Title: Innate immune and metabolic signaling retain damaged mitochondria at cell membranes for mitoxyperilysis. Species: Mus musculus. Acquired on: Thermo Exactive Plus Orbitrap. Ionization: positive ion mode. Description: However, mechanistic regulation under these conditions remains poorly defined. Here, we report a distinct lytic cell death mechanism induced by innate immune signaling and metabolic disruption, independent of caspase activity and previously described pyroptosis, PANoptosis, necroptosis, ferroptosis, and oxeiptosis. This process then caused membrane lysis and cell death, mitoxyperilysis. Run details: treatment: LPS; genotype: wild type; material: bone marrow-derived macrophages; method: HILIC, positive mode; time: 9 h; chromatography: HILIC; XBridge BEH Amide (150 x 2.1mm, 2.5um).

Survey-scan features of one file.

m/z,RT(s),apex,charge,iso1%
240.1313,1251,1.0e6,1,9
200.1392,1251,8.5e5,1,9
129.1021,1251,8.2e5,1,7
147.1127,1251,6.8e5,-,-
242.6413,1251,6.3e5,-,-
170.0922,1251,4.6e5,-,-
219.1468,1251,4.1e5,-,-
116.1069,1251,3.8e5,-,-
143.1178,1251,2.5e5,-,-
201.1232,1251,2.1e5,-,-
366.1384,1253,9.8e5,-,-
784.2816,1253,7.7e5,2,69
150.1277,1253,5.0e5,1,10
262.1391,1253,4.3e5,-,-
145.1698,1253,2.4e5,-,-
210.1962,1253,2.3e5,-,-
274.0123,1256,2.5e5,-,-
261.1551,1258,3.1e6,1,9
454.2022,1260,2.6e6,1,16
208.1806,1260,6.2e5,-,-
476.1842,1260,4.0e5,-,-
796.9040,1260,2.9e5,2,94
828.0859,1260,2.2e5,3,89
244.1650,1263,1.6e6,-,-
885.8210,1263,3.0e5,2,83
186.0784,1263,2.6e5,-,-
625.3593,1263,2.1e5,2,75
173.9847,1265,2.7e6,1,5
871.7800,1265,4.6e5,3,127
890.8369,1265,3.2e5,-,-
440.1865,1268,7.7e5,-,-
114.9474,1268,3.3e5,-,-
157.9746,1270,1.0e6,-,-
132.9582,1270,3.4e5,-,-
790.0732,1275,2.1e5,3,114
792.0735,1280,1.4e6,-,-
791.9063,1280,9.8e5,3,123
792.4079,1280,9.5e5,-,-
795.7373,1280,4.2e5,-,-
673.2744,1280,3.3e5,-,-
679.2071,1280,3.0e5,-,-
795.5703,1280,2.8e5,3,131
792.7419,1280,2.5e5,-,-
312.1769,1280,2.4e5,-,-
865.3078,1282,3.4e5,2,61
771.0648,1282,2.7e5,-,-
308.6307,1284,2.3e6,-,-
616.2539,1284,2.2e6,-,-
142.1226,1284,1.0e6,-,-
204.0864,1284,8.0e5,-,-
138.0549,1284,6.5e5,-,-
586.2807,1284,3.0e5,-,-
222.0968,1284,3.0e5,-,-
293.6437,1284,2.6e5,-,-
186.0758,1284,2.4e5,-,-
892.2873,1287,2.0e6,1,38
870.3050,1287,1.4e6,1,34
708.2533,1287,4.9e5,-,-
852.2938,1287,2.3e5,-,-
110.0712,1289,1.4e6,-,-
602.2395,1289,5.4e5,-,-
307.1491,1289,2.3e5,-,-
308.0902,1297,8.3e5,1,10
239.1055,1297,3.9e5,-,-
510.1933,1297,2.8e5,2,52
673.2746,1297,2.7e5,-,-
284.1709,1297,2.6e5,-,-
186.1235,1299,3.7e5,-,-
129.1021,1299,3.6e5,-,-
528.1916,1299,2.7e5,1,25
226.1158,1301,5.0e5,-,-
382.1808,1304,5.7e5,-,-
301.1861,1306,3.5e5,-,-
203.2228,1311,9.0e5,1,10
129.1385,1311,3.3e5,-,-
272.1711,1314,1.2e6,1,13
465.1754,1314,3.2e5,-,-
544.2345,1318,7.3e5,-,-
298.0960,1318,5.7e5,1,12
136.0617,1318,4.8e5,-,-
244.1650,1321,1.7e6,1,12
250.0928,1321,7.8e5,1,10
396.1966,1321,5.3e5,-,-
478.7847,1321,2.5e5,-,-
400.1407,1321,2.2e5,-,-
357.1216,1323,4.4e5,-,-
246.1806,1328,3.1e6,1,12
469.2020,1328,5.3e5,-,-
846.0615,1328,4.3e5,-,-
845.9614,1328,4.3e5,-,-
846.1622,1328,3.9e5,-,-
845.8612,1328,3.2e5,-,-
846.2618,1328,3.0e5,-,-
320.0778,1328,2.4e5,-,-
769.0564,1328,2.1e5,-,-
309.1647,1331,6.8e5,-,-
357.2485,1331,5.5e5,-,-
491.1840,1331,5.5e5,-,-
191.1136,1331,3.4e5,-,-
128.9534,1331,2.3e5,-,-
289.9797,1333,5.0e5,1,9
189.1343,1338,1.8e6,1,9
72.0807,1338,1.5e6,-,-
111.0916,1338,1.3e6,1,7
369.2484,1338,8.8e5,1,21
183.1102,1338,5.7e5,-,-
134.1174,1338,2.9e5,-,-
70.0651,1340,1.1e6,-,-
102.0912,1343,9.5e5,-,-
99.0915,1343,7.3e5,-,-
289.0527,1343,3.4e5,-,-
176.1158,1345,2.7e6,-,-
158.0923,1345,2.6e6,1,7
197.1007,1345,2.4e6,1,6
129.1021,1345,1.9e6,1,7
191.0764,1345,1.9e6,1,8
116.0705,1345,1.7e6,-,-
133.0970,1345,1.2e6,-,-
148.1096,1345,4.6e5,-,-
115.0865,1345,3.4e5,-,-
179.0900,1345,3.1e5,-,-
347.1364,1345,2.3e5,-,-
263.0528,1345,2.3e5,-,-
349.2295,1347,6.9e5,-,-
219.0824,1347,3.0e5,-,-
175.1795,1347,2.9e5,-,-
258.1920,1347,2.2e5,-,-
127.0977,1350,2.0e6,1,6
112.0868,1350,7.1e5,-,-
113.1072,1350,4.0e5,-,-
118.0861,1352,2.2e6,-,-
146.1651,1352,1.5e6,-,-
175.0582,1352,3.2e5,-,-
128.0705,1352,2.8e5,-,-
309.1647,1354,8.5e5,1,17
367.1812,1354,6.8e5,1,14
261.0525,1354,6.3e5,-,-
525.8947,1354,4.9e5,1,41
566.9207,1354,4.5e5,-,-
543.9054,1354,3.6e5,-,-
196.9505,1354,3.3e5,-,-
322.9918,1362,3.8e5,-,-
347.1414,1366,2.2e6,1,13
163.1080,1366,3.7e5,-,-
509.1947,1371,5.8e5,1,23
400.6570,1371,2.4e5,-,-
298.1865,1371,2.3e5,-,-
132.9582,1381,1.4e6,-,-
98.0712,1381,1.1e6,-,-
525.8951,1381,1.1e6,-,-
153.9789,1381,1.0e6,-,-
566.9210,1381,8.4e5,-,-
543.9060,1381,8.0e5,-,-
111.9843,1381,7.8e5,-,-
232.9977,1381,6.3e5,-,-
214.9873,1381,6.0e5,-,-
585.9156,1381,5.4e5,-,-
114.9475,1381,5.0e5,-,-
156.9747,1381,4.2e5,-,-
139.9879,1381,4.1e5,-,-
191.9714,1381,3.7e5,-,-
191.9952,1381,3.3e5,-,-
98.5120,1381,3.1e5,-,-
193.9298,1381,3.0e5,-,-
131.9742,1381,3.0e5,-,-
210.9929,1381,2.9e5,-,-
277.0726,1381,2.9e5,-,-
172.9769,1381,2.7e5,-,-
113.9636,1381,2.7e5,-,-
197.0006,1383,2.3e6,-,-
199.0010,1383,1.6e6,1,4
215.0110,1383,3.9e5,-,-
179.0925,1383,3.3e5,-,-
142.9480,1395,6.2e5,-,-
164.9298,1395,3.8e5,-,-
128.9534,1400,2.4e5,-,-
131.1178,1415,8.5e5,-,-
85.0760,1420,2.1e6,1,5
101.0709,1420,1.1e6,-,-
126.1025,1420,4.3e5,-,-
525.8949,1425,3.6e5,-,-
157.9746,1427,3.0e6,-,-
128.1181,1430,2.9e5,-,-
171.9893,1434,3.1e5,-,-
187.1326,1437,4.7e5,-,-
197.0006,1473,1.6e6,-,-
153.9788,1473,1.5e6,-,-
114.9475,1473,6.2e5,-,-
214.9872,1473,5.5e5,-,-
131.9742,1473,5.3e5,-,-
156.9747,1473,5.3e5,-,-
191.9952,1473,5.2e5,-,-
171.9893,1473,4.7e5,-,-
113.9636,1473,4.5e5,-,-
196.9506,1473,4.3e5,-,-
98.5120,1473,4.1e5,-,-
215.0111,1473,2.9e5,-,-
255.9634,1473,2.6e5,-,-
543.9059,1481,9.3e5,1,37
525.8949,1481,9.2e5,1,36
585.9155,1481,4.2e5,-,-
132.9582,1483,1.6e6,-,-
111.9843,1483,5.4e5,-,-
160.0055,1483,2.4e5,-,-
171.1014,1498,2.3e5,-,-
145.0971,1512,4.1e5,-,-
132.9582,1537,3.0e6,-,-
153.9788,1537,1.5e6,-,-
156.9775,1537,1.1e6,-,-
114.9475,1537,7.6e5,-,-
131.9742,1537,7.4e5,-,-
111.9843,1537,7.2e5,-,-
171.9893,1537,5.9e5,-,-
543.9058,1537,5.6e5,-,-
156.9747,1537,5.4e5,-,-
150.9688,1537,3.5e5,-,-
277.0726,1537,3.4e5,-,-
525.8949,1551,7.5e5,-,-
543.9058,1551,6.8e5,-,-
113.9636,1551,3.1e5,-,-
174.9880,1551,3.0e5,-,-
685.2794,1556,1.7e6,1,25
263.1457,1556,2.4e5,-,-
176.0916,1563,4.3e5,-,-
132.9582,1566,1.6e6,-,-
153.9789,1566,1.2e6,-,-
197.0007,1566,1.2e6,-,-
543.9060,1566,9.0e5,1,35
525.8950,1566,8.7e5,1,40
114.9475,1566,5.6e5,-,-
111.9843,1566,5.6e5,-,-
214.9873,1566,4.7e5,-,-
131.9742,1566,4.3e5,-,-
156.9748,1566,4.3e5,-,-
190.9874,1566,3.7e5,-,-
561.9156,1566,3.6e5,-,-
113.9637,1566,3.5e5,-,-
529.8897,1566,3.5e5,-,-
131.9298,1566,3.3e5,-,-
547.9005,1566,3.2e5,-,-
160.0055,1566,2.5e5,-,-
215.9951,1566,2.2e5,-,-
191.9952,1568,5.4e5,-,-
171.9894,1568,3.9e5,-,-
342.1359,1575,2.2e5,-,-
344.1416,1583,4.9e5,-,-
232.9976,1587,2.8e6,-,-
98.5120,1587,2.5e6,-,-
277.0726,1587,2.0e6,-,-
149.9403,1587,1.9e6,-,-
177.9805,1587,1.9e6,-,-
160.0054,1587,1.8e6,-,-
585.9155,1587,1.8e6,-,-
529.8895,1587,1.8e6,-,-
191.9714,1587,1.6e6,-,-
199.0010,1587,1.6e6,-,-
133.9745,1587,1.6e6,-,-
214.9873,1587,1.5e6,-,-
215.0110,1587,1.5e6,-,-
190.9874,1587,1.4e6,-,-
174.9851,1587,1.2e6,-,-
150.9688,1587,1.2e6,-,-
547.9003,1587,1.2e6,-,-
233.0214,1587,1.1e6,-,-
215.9950,1587,1.1e6,-,-
196.9506,1587,1.1e6,-,-
175.0010,1587,1.0e6,-,-
370.1032,1587,1.0e6,-,-
116.9718,1587,8.6e5,-,-
172.9769,1587,8.1e5,-,-
99.5122,1587,7.4e5,-,-
130.9629,1587,7.2e5,-,-
98.9613,1587,7.2e5,-,-
210.9928,1587,7.1e5,-,-
173.0007,1587,6.5e5,-,-
135.9701,1587,5.5e5,-,-
200.9964,1587,5.5e5,-,-
133.9301,1587,4.6e5,-,-
161.9677,1587,4.6e5,-,-
193.9956,1587,4.5e5,-,-
118.9673,1587,4.4e5,-,-
158.9725,1587,4.3e5,-,-
193.9299,1587,3.8e5,-,-
176.9965,1587,3.5e5,-,-
115.9640,1587,3.2e5,-,-
195.9911,1587,2.4e5,-,-
151.9853,1587,2.3e5,-,-
100.9567,1587,2.3e5,-,-
134.9585,1587,2.3e5,-,-
179.9779,1587,2.3e5,-,-
116.9478,1587,2.1e5,-,-
172.9878,1590,1.9e6,-,-
561.9155,1590,1.3e6,-,-
131.9613,1590,8.4e5,-,-
255.9635,1590,3.7e5,-,-
113.9507,1590,3.5e5,-,-
219.0185,1590,3.0e5,-,-
208.9906,1611,2.2e5,-,-
161.0240,1621,2.8e5,-,-
89.1072,1646,5.3e5,-,-
72.0808,1648,2.0e6,1,6
203.0693,1662,2.8e5,-,-
242.0354,1667,3.0e5,-,-
102.0091,1667,2.6e5,-,-
144.0389,1670,2.5e5,-,-
166.0540,1670,2.3e5,-,-
165.1393,1672,3.5e5,-,-
143.0188,1674,2.9e6,1,4
82.9976,1674,8.5e5,-,-
179.0399,1674,4.8e5,-,-
144.0196,1674,3.8e5,-,-
203.0398,1674,3.2e5,-,-
125.0251,1677,2.1e6,1,9
266.0353,1677,8.6e5,1,21
243.0194,1677,6.3e5,-,-
302.0562,1677,5.3e5,1,22
167.0482,1677,4.5e5,-,-
261.0299,1677,4.2e5,-,-
343.0826,1677,2.6e5,-,-
185.0588,1677,2.3e5,-,-
201.0718,1679,2.1e6,1,6
245.1228,1679,1.1e6,1,8
82.5370,1679,7.2e5,-,-
225.0089,1679,3.6e5,1,26
198.9850,1679,2.2e5,-,-
284.0457,1682,1.6e6,1,20
119.0189,1682,1.4e6,1,14
162.0302,1682,4.8e5,-,-
185.0461,1684,6.7e5,1,17
82.0137,1684,3.0e5,-,-
202.0558,1686,1.2e6,1,7
166.0515,1689,3.9e5,-,-
91.5423,1689,2.2e5,-,-
101.0083,1693,2.0e6,-,-
183.0613,1693,1.4e6,1,7
162.0429,1693,1.0e6,-,-
71.0291,1693,4.6e5,-,-
103.0058,1693,3.2e5,-,-
202.0726,1693,2.5e5,-,-
143.0380,1696,9.0e5,-,-
163.0270,1698,5.4e5,-,-
161.0488,1703,2.5e5,-,-
263.1455,1737,1.1e6,-,-
529.8895,1770,3.0e5,1,32
547.9003,1770,2.3e5,-,-
258.9969,1773,6.4e5,-,-
300.0232,1773,4.9e5,-,-
240.9864,1787,7.7e5,-,-
261.1002,1792,8.9e5,1,13
132.9582,1792,7.6e5,-,-
153.9788,1792,5.2e5,-,-
197.0006,1792,5.2e5,-,-
232.9976,1792,5.1e5,-,-
272.9362,1792,3.9e5,-,-
114.9474,1792,2.9e5,-,-
214.9872,1792,2.6e5,-,-
131.9741,1792,2.4e5,-,-
191.9713,1792,2.3e5,-,-
111.9843,1792,2.2e5,-,-
190.9873,1792,2.2e5,-,-
173.9609,1794,2.3e5,-,-
180.9782,1801,5.5e5,-,-
274.9744,1801,4.6e5,-,-
316.0007,1804,4.7e5,-,-
162.0052,1804,2.7e5,-,-
116.9858,1806,2.2e6,-,-
256.9639,1806,1.9e6,1,7
125.0960,1806,4.1e5,-,-
88.0231,1806,2.8e5,-,-
79.0178,1813,4.3e5,-,-
99.9786,1813,3.0e5,-,-
177.0069,1816,1.4e6,-,-
181.0282,1816,3.1e5,-,-
102.9681,1823,2.7e5,-,-
217.0492,1830,8.4e5,-,-
172.9433,1830,2.1e5,-,-
200.0228,1833,1.5e6,-,-
218.0332,1833,3.0e5,-,-
199.0388,1842,2.7e5,-,-
214.9536,1852,3.8e5,-,-
176.0228,1854,1.7e6,1,5
84.0443,1966,4.2e5,-,-
179.1064,2029,3.1e5,-,-
155.9741,2043,2.1e6,-,-
132.9582,2063,1.0e6,-,-
154.9772,2063,8.5e5,-,-
153.9788,2063,7.3e5,-,-
197.0006,2063,6.3e5,-,-
232.9976,2063,5.9e5,-,-
172.9877,2063,3.9e5,-,-
525.8948,2063,3.8e5,-,-
191.9713,2063,3.2e5,-,-
131.9742,2063,3.2e5,-,-
190.9873,2063,3.1e5,-,-
114.9474,2063,3.0e5,-,-
111.9843,2063,3.0e5,-,-
214.9872,2063,2.1e5,-,-
543.9057,2065,4.3e5,-,-
227.1789,2181,2.4e5,-,-
102.0549,2189,1.6e6,-,-
